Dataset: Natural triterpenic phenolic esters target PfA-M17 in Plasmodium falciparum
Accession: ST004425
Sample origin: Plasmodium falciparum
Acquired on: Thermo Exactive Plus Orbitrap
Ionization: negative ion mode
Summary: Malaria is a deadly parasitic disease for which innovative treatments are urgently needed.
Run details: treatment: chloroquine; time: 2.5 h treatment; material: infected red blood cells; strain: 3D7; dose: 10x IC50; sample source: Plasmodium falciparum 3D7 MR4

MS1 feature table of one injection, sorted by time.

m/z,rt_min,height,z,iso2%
454.335,20.10,4.0e5,-,-
374.253,20.10,3.9e5,-,-
333.217,20.10,3.7e5,-,-
336.289,20.10,3.5e5,-,-
322.196,20.10,3.5e5,-,-
393.238,20.10,3.4e5,-,-
302.232,20.11,1.6e6,1,-
434.289,20.11,8.1e5,-,-
276.195,20.11,6.5e5,-,-
327.264,20.11,5.7e5,-,-
403.252,20.11,4.4e5,-,-
483.305,20.11,3.7e5,-,-
361.269,20.12,2.9e6,1,-
479.383,20.12,2.6e6,1,-
401.256,20.12,1.5e6,-,-
461.300,20.12,1.3e6,1,-
320.198,20.12,1.1e6,-,-
301.248,20.12,1.1e6,-,-
511.373,20.12,7.8e5,1,-
430.279,20.12,7.4e5,-,-
397.277,20.12,7.1e5,-,-
592.430,20.12,7.1e5,-,-
287.233,20.12,3.8e5,-,-
398.216,20.13,6.0e5,-,-
338.196,20.13,4.0e5,-,-
358.269,20.14,9.4e5,-,-
570.446,20.14,7.3e5,-,-
569.451,20.14,3.7e5,-,-
313.212,20.15,2.5e6,1,-
555.435,20.15,2.3e6,1,-
294.206,20.15,1.9e6,1,-
373.233,20.15,1.7e6,1,48
636.493,20.15,1.5e6,1,-
465.295,20.15,1.2e6,1,-
258.196,20.15,1.1e6,-,-
265.191,20.15,9.1e5,-,-
261.196,20.15,9.0e5,-,-
297.206,20.15,8.4e5,-,-
457.326,20.15,7.0e5,-,-
391.272,20.15,5.0e5,-,-
469.290,20.15,4.3e5,-,-
389.237,20.15,4.2e5,-,-
656.556,20.15,4.1e5,-,-
579.435,20.15,3.7e5,-,-
408.285,20.15,3.6e5,-,-
596.462,20.15,3.4e5,-,-
622.477,20.16,1.6e6,1,-
376.230,20.16,1.6e6,-,-
346.237,20.16,1.3e6,1,-
469.435,20.16,1.1e6,-,-
430.326,20.16,7.7e5,-,-
268.227,20.16,5.7e5,-,-
584.425,20.16,5.5e5,-,-
499.373,20.16,4.5e5,-,-
323.269,20.16,4.4e5,-,-
346.249,20.16,4.1e5,-,-
329.279,20.16,4.0e5,-,-
349.189,20.16,3.6e5,-,-
352.262,20.16,3.4e5,-,-
301.256,20.16,3.3e5,-,-
453.295,20.16,1.8e6,1,-
378.263,20.16,1.7e6,1,-
338.269,20.16,1.5e6,1,-
484.373,20.16,1.1e6,-,-
654.540,20.16,1.1e6,1,-
624.493,20.16,8.9e5,1,-
433.343,20.16,8.8e5,-,-
251.175,20.16,8.3e5,-,-
410.289,20.16,8.0e5,-,-
541.420,20.16,7.9e5,-,-
331.227,20.16,7.7e5,-,-
497.394,20.16,4.9e5,-,-
447.285,20.16,4.9e5,-,-
626.509,20.16,4.8e5,-,-
565.420,20.16,4.5e5,-,-
517.383,20.16,4.4e5,-,-
291.197,20.16,4.3e5,-,-
567.435,20.16,4.3e5,-,-
568.466,20.16,4.2e5,-,-
456.423,20.16,3.8e5,-,-
497.357,20.16,3.6e5,-,-
268.154,20.16,3.5e5,-,-
329.251,20.16,3.5e5,-,-
664.488,20.16,3.4e5,-,-
539.404,20.16,3.4e5,-,-
382.269,20.16,3.4e5,-,-
513.388,20.16,3.4e5,-,-
610.477,20.16,3.3e5,-,-
525.425,20.16,3.2e5,-,-
326.268,20.16,3.2e5,-,-
375.263,20.17,2.8e6,1,-
318.183,20.17,2.6e6,1,33
435.284,20.17,2.5e6,1,-
509.357,20.17,2.0e6,1,-
640.488,20.17,1.2e6,1,-
391.259,20.17,9.4e5,-,-
311.269,20.17,9.1e5,-,-
429.367,20.17,8.0e5,-,-
424.353,20.17,6.2e5,-,-
538.445,20.17,6.2e5,-,-
317.249,20.17,5.4e5,-,-
400.232,20.17,4.8e5,-,-
550.420,20.17,4.5e5,-,-
424.305,20.17,4.5e5,-,-
512.393,20.17,4.4e5,-,-
482.329,20.17,3.9e5,-,-
286.237,20.17,3.9e5,-,-
609.518,20.17,3.8e5,-,-
345.274,20.17,3.7e5,-,-
420.293,20.17,3.3e5,-,-
263.183,20.17,3.3e5,-,-
422.289,20.18,2.5e6,1,-
347.232,20.18,1.5e6,1,-
350.280,20.18,9.6e5,-,-
482.358,20.18,6.5e5,-,-
706.534,20.18,4.5e5,-,-
503.393,20.18,4.5e5,-,-
438.284,20.18,3.8e5,-,-
470.439,20.18,3.5e5,-,-
280.210,20.18,3.2e5,-,-
356.279,20.19,5.9e5,-,-
360.273,20.19,3.9e5,-,-
708.514,20.19,3.4e5,-,-
505.326,20.19,3.1e5,-,-
380.242,20.20,2.0e6,1,-
405.274,20.20,1.8e6,1,-
339.300,20.20,1.1e6,-,-
330.263,20.20,7.1e5,-,-
464.300,20.20,4.6e5,-,-
362.232,20.20,3.8e5,-,-
440.300,20.20,3.4e5,-,-
537.425,20.21,2.1e6,1,-
412.269,20.21,2.1e6,1,-
398.289,20.21,1.2e6,-,-
471.378,20.21,1.1e6,1,-
405.251,20.21,9.7e5,-,-
277.227,20.21,9.3e5,-,-
328.228,20.21,5.5e5,-,-
307.238,20.21,5.1e5,-,-
426.284,20.21,4.1e5,-,-
549.425,20.21,3.9e5,-,-
407.248,20.21,3.2e5,-,-
346.201,20.22,2.7e6,1,-
412.288,20.22,2.3e6,-,-
390.264,20.22,1.7e6,1,-
473.276,20.22,9.2e5,-,-
522.450,20.22,7.4e5,-,-
447.321,20.22,6.9e5,-,-
515.331,20.22,6.7e5,-,-
596.425,20.22,5.0e5,-,-
368.290,20.22,4.5e5,-,-
380.326,20.22,4.1e5,-,-
475.273,20.22,3.8e5,-,-
304.190,20.22,3.8e5,-,-
580.466,20.22,3.5e5,-,-
368.279,20.22,3.5e5,-,-
861.628,20.22,3.5e5,-,-
408.274,20.23,3.2e6,1,-
401.300,20.23,2.2e6,-,-
455.311,20.23,1.5e6,1,-
252.159,20.23,1.4e6,-,-
497.321,20.23,7.9e5,-,-
362.253,20.23,5.9e5,-,-
566.451,20.23,4.7e5,-,-
348.253,20.23,4.2e5,-,-
593.524,20.23,4.1e5,-,-
481.399,20.23,3.9e5,-,-
551.477,20.23,3.9e5,-,-
313.220,20.23,3.6e5,-,-
551.440,20.23,3.6e5,-,-
310.237,20.24,1.1e6,-,-
444.306,20.24,6.9e5,-,-
459.367,20.24,6.8e5,-,-
401.279,20.24,3.9e5,-,-
288.217,20.25,1.6e6,-,-
345.230,20.25,1.5e6,-,-
302.188,20.25,1.4e6,1,34
410.253,20.25,1.4e6,1,-
386.289,20.25,1.2e6,-,-
267.207,20.25,1.1e6,-,-
493.362,20.25,9.6e5,1,-
441.404,20.25,7.3e5,-,-
408.310,20.25,5.3e5,-,-
347.227,20.25,4.6e5,-,-
384.285,20.25,4.3e5,-,-
337.206,20.25,3.8e5,-,-
526.383,20.25,3.7e5,-,-
638.545,20.25,3.6e5,-,-
371.253,20.26,3.4e6,-,-
387.285,20.26,2.3e6,1,-
452.372,20.26,1.6e6,1,-
360.252,20.26,5.9e5,-,-
462.357,20.26,5.6e5,-,-
439.271,20.26,5.6e5,-,-
354.274,20.26,3.5e5,-,-
554.524,20.27,1.5e6,1,-
469.326,20.27,1.4e6,1,-
485.394,20.27,9.0e5,-,-
272.222,20.27,8.8e5,-,-
389.256,20.28,3.6e6,1,31
437.300,20.28,1.7e6,1,-
400.324,20.28,1.7e6,-,-
580.430,20.28,9.9e5,1,-
401.264,20.28,9.5e5,-,-
495.378,20.28,6.0e5,-,-
277.179,20.28,5.0e5,-,-
539.440,20.28,4.3e5,-,-
381.238,20.28,4.2e5,-,-
321.225,20.28,3.8e5,-,-
467.383,20.28,3.6e5,-,-
496.410,20.28,3.3e5,-,-
334.237,20.29,2.4e6,-,-
269.211,20.29,5.2e5,-,-
471.305,20.29,3.8e5,-,-
313.248,20.30,1.9e6,1,-
410.301,20.30,1.1e6,1,-
326.305,20.30,2.8e6,-,-
298.237,20.30,1.3e6,-,-
329.243,20.30,1.3e6,1,-
361.269,20.30,3.6e5,-,-
386.301,20.31,8.8e5,-,-
383.326,20.31,7.1e5,-,-
433.245,20.31,6.7e5,-,-
619.433,20.32,8.4e5,1,-
443.383,20.32,6.8e5,-,-
416.300,20.32,5.3e5,-,-
416.263,20.33,2.0e6,1,-
333.230,20.34,2.2e6,-,-
335.227,20.34,8.3e5,-,-
423.285,20.35,1.4e6,1,-
466.363,20.35,1.2e6,1,-
340.211,20.36,2.9e6,1,-
461.300,20.36,1.7e6,1,15
420.274,20.36,4.7e5,-,-
524.404,20.36,4.6e5,-,-
368.198,20.36,4.2e5,-,-
640.488,20.36,4.0e5,-,-
418.279,20.36,3.4e5,-,-
455.383,20.37,2.4e6,1,-
355.295,20.37,2.0e6,1,-
370.261,20.37,2.0e6,1,40
465.295,20.37,1.7e6,1,-
526.456,20.37,1.6e6,1,-
279.243,20.37,1.3e6,-,-
375.240,20.37,1.0e6,1,31
395.362,20.37,9.6e5,1,-
353.316,20.37,7.6e5,-,-
331.259,20.37,7.1e5,-,-
470.394,20.37,7.0e5,1,-
436.268,20.37,6.2e5,-,-
431.339,20.37,5.7e5,-,-
415.352,20.37,5.5e5,-,-
381.311,20.37,5.2e5,-,-
442.327,20.37,5.1e5,-,-
566.414,20.37,4.9e5,-,-
380.327,20.37,4.5e5,-,-
370.270,20.37,4.4e5,-,-
417.295,20.37,4.3e5,-,-
413.373,20.37,4.2e5,-,-
422.337,20.37,4.2e5,-,-
428.319,20.37,4.1e5,-,-
445.290,20.37,3.4e5,-,-
308.222,20.38,2.0e6,1,-
437.336,20.38,1.9e6,1,-
364.259,20.38,9.8e5,-,-
389.264,20.38,9.7e5,-,-
320.306,20.38,8.5e5,-,-
265.180,20.38,5.0e5,-,-
336.301,20.38,3.6e5,-,-
251.164,20.39,3.7e5,-,-
337.207,20.39,3.2e5,-,-
263.164,20.40,1.1e6,-,-
254.248,20.40,8.2e5,-,-
362.232,20.40,4.1e5,-,-
474.389,20.41,2.1e6,1,-
341.279,20.41,1.3e6,1,-
450.345,20.41,1.3e6,-,-
297.152,20.41,6.5e5,-,-
400.269,20.41,6.5e5,-,-
452.342,20.41,3.4e5,-,-
477.295,20.42,3.7e5,-,-
404.279,20.42,3.7e5,-,-
568.540,20.43,1.4e6,1,-
641.519,20.43,3.4e5,-,-
429.323,20.43,3.4e5,-,-
343.295,20.44,3.6e6,1,-
431.290,20.44,6.5e5,-,-
289.155,20.44,4.7e5,-,-
410.373,20.44,4.4e5,-,-
394.331,20.44,3.8e5,-,-
410.362,20.44,3.2e5,-,-
393.347,20.45,2.0e6,-,-
256.191,20.45,1.1e6,-,-
537.389,20.45,9.1e5,1,-
362.269,20.45,4.3e5,-,-
404.219,20.45,4.1e5,-,-
389.243,20.45,4.8e5,-,-
445.318,20.45,3.2e5,-,-
250.180,20.46,1.4e6,1,-
467.310,20.46,1.1e6,1,-
373.261,20.46,6.3e5,-,-
341.316,20.46,6.0e5,-,-
295.238,20.46,4.0e5,-,-
377.292,20.46,3.9e5,-,-
407.290,20.47,2.7e6,1,-
337.285,20.47,1.2e6,1,-
366.263,20.47,9.3e5,-,-
451.280,20.47,7.0e5,-,-
394.350,20.47,5.1e5,-,-
482.402,20.47,4.5e5,-,-
427.235,20.47,3.9e5,-,-
414.296,20.48,3.0e6,1,-
428.263,20.48,8.0e5,-,-
401.256,20.48,6.7e5,-,-
280.227,20.48,5.1e5,-,-
305.175,20.48,5.1e5,-,-
475.316,20.48,4.8e5,-,-
496.410,20.48,4.4e5,-,-
454.352,20.48,4.0e5,-,-
348.264,20.48,3.9e5,-,-
320.198,20.48,3.9e5,-,-
507.342,20.48,3.3e5,-,-
455.420,20.49,3.4e6,1,-
269.222,20.49,2.7e6,1,-
262.180,20.49,1.7e6,1,-
363.264,20.49,1.3e6,1,-
352.267,20.49,1.1e6,-,-
371.326,20.49,1.0e6,1,-
447.334,20.49,9.4e5,-,-
414.248,20.49,4.9e5,-,-
486.389,20.49,4.9e5,-,-
437.373,20.49,4.3e5,-,-
526.384,20.49,4.3e5,-,-
387.248,20.49,4.2e5,-,-
517.437,20.49,4.1e5,-,-
368.279,20.49,3.6e5,-,-
397.342,20.49,3.6e5,-,-
479.311,20.50,8.6e5,1,-
332.168,20.50,3.2e5,-,-
346.237,20.51,6.7e5,-,-
535.373,20.52,6.2e5,-,-
447.306,20.52,6.1e5,-,-
403.272,20.52,4.4e5,-,-
489.331,20.52,3.3e5,-,-
322.237,20.53,1.6e6,1,-
492.404,20.53,6.7e5,-,-
300.217,20.54,1.9e6,1,-
389.279,20.54,1.3e6,1,-
436.288,20.54,3.3e5,-,-
480.342,20.55,3.8e5,-,-
346.258,20.56,3.7e6,1,-
416.264,20.56,1.6e6,1,-
454.327,20.56,8.8e5,1,-
477.331,20.56,8.1e5,1,-
402.284,20.56,5.8e5,-,-
265.227,20.56,5.0e5,-,-
333.238,20.57,6.1e5,-,-
329.258,20.57,3.2e5,-,-
491.347,20.58,6.3e5,-,-
778.555,20.58,3.4e5,-,-
446.272,20.59,1.0e6,-,-
461.321,20.59,5.3e5,-,-
445.275,20.59,4.5e5,-,-
706.535,20.59,3.4e5,-,-
439.352,20.60,1.5e6,1,-
353.316,20.60,7.2e5,-,-
316.248,20.60,5.4e5,-,-
402.265,20.60,4.0e5,-,-
261.196,20.60,3.9e5,-,-
762.560,20.60,3.8e5,-,-
386.253,20.60,3.4e5,-,-
370.258,20.60,2.5e6,1,-
694.534,20.60,1.2e6,1,-
708.514,20.60,6.5e5,1,-
710.530,20.60,5.0e5,1,-
383.290,20.61,2.4e6,1,-
252.159,20.61,1.7e6,1,-
309.173,20.61,1.2e6,-,-
440.311,20.61,9.1e5,1,-
331.238,20.61,7.0e5,-,-
403.235,20.61,5.6e5,-,-
391.253,20.61,5.1e5,-,-
764.576,20.61,3.4e5,-,-
790.555,20.61,3.2e5,-,-
449.300,20.62,2.1e6,1,-
389.256,20.62,1.9e6,-,-
476.384,20.62,1.2e6,1,-
321.253,20.62,1.0e6,1,-
443.311,20.62,7.1e5,-,-
333.253,20.62,6.9e5,-,-
511.373,20.62,6.0e5,-,-
327.264,20.62,5.5e5,-,-
473.321,20.62,4.3e5,-,-
494.394,20.62,4.3e5,-,-
538.420,20.62,4.0e5,-,-
666.540,20.62,3.8e5,-,-
693.503,20.62,3.5e5,-,-
388.288,20.62,3.4e5,-,-
389.289,20.62,3.3e5,-,-
348.253,20.63,3.7e6,1,-
